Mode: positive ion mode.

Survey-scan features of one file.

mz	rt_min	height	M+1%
184.990	13.55	5.7e1	-
487.345	13.55	1.8e1	-
641.139	13.55	1.2e1	-
290.617	13.56	2.8e1	-
452.408	13.56	1.1e1	-
443.339	13.56	2.7e1	-
1021.489	13.56	1.1e1	-
182.969	13.57	3.0e1	-
184.987	13.58	4.9e1	-
448.268	13.58	4.2e1	-
186.984	13.58	2.7e1	-
465.410	13.58	1.0e1	-
271.097	13.59	2.6e1	-
304.976	13.59	2.2e1	-
241.890	13.59	2.1e1	-
966.546	13.59	1.6e1	-
377.328	13.59	1.0e1	-
244.893	13.59	1.0e1	-
138.977	13.60	1.5e1	-
444.333	13.60	1.3e1	-
156.991	13.60	1.2e1	-
158.963	13.62	2.7e1	-
117.963	13.62	2.1e1	-
337.277	13.63	4.6e1	-
534.296	13.63	3.3e1	-
542.201	13.63	2.2e1	-
291.610	13.63	2.1e1	-
142.992	13.63	2.0e1	-
223.991	13.64	2.5e1	-
417.244	13.64	1.6e1	-
125.967	13.64	1.0e1	-
534.287	13.65	3.1e1	-
578.205	13.66	3.0e1	-
115.969	13.66	2.6e1	-
271.102	13.67	3.2e1	-
511.236	13.67	2.9e1	-
538.201	13.67	2.2e1	-
290.613	13.67	5.1e1	-
484.275	13.67	2.8e1	-
300.980	13.67	2.2e1	-
965.555	13.68	5.6e1	-
284.920	13.68	1.7e1	-
165.996	13.69	2.5e1	-
639.127	13.69	2.0e1	-
1021.494	13.69	1.8e1	-
101.010	13.69	1.5e1	-
256.921	13.69	1.2e1	-
541.193	13.70	5.3e1	-
304.978	13.70	4.3e1	-
186.979	13.70	3.6e1	-
537.198	13.71	3.7e1	-
117.960	13.72	1.6e1	-
138.979	13.73	1.6e1	-
291.613	13.74	2.2e1	-
101.072	13.75	2.5e1	-
277.221	13.75	2.2e1	-
337.268	13.75	2.2e1	-
685.126	13.75	1.3e1	-
290.610	13.77	4.3e1	-
524.379	13.78	2.4e1	-
512.421	13.78	2.2e1	-
145.957	13.79	2.5e1	-
117.962	13.79	1.6e1	-
184.990	13.81	6.1e1	-
284.914	13.81	2.6e1	-
468.399	13.81	1.9e1	-
417.248	13.82	1.6e1	-
319.302	13.83	1.5e1	-
747.594	13.83	1.0e1	-
407.342	13.83	1.0e1	-
140.996	13.83	3.8e1	-
429.324	13.83	2.0e1	-
140.959	13.83	1.3e1	-
101.074	13.84	2.2e1	-
380.339	13.84	1.2e1	-
100.013	13.85	2.2e1	-
408.371	13.87	2.8e1	-
385.294	13.87	1.8e1	-
491.169	13.87	1.0e1	-
422.384	13.88	1.2e1	-
182.196	13.88	1.1e1	-
223.987	13.89	2.1e1	-
138.980	13.89	1.6e1	-
620.613	13.89	1.1e1	-
143.962	13.89	5.7e1	-
113.017	13.90	3.7e1	-
482.420	13.90	1.1e1	-
128.955	13.90	1.0e1	-
117.962	13.91	1.9e1	-
417.256	13.91	1.7e1	-
141.983	13.92	5.4e1	-
182.961	13.93	2.7e1	-
466.413	13.94	1.1e1	-
142.992	13.95	2.2e1	-
158.969	13.97	2.1e1	-
526.424	13.97	1.1e1	-
182.970	13.98	4.2e1	-
570.465	13.98	1.3e1	-
834.659	13.98	1.0e1	-
117.966	13.99	1.3e1	-
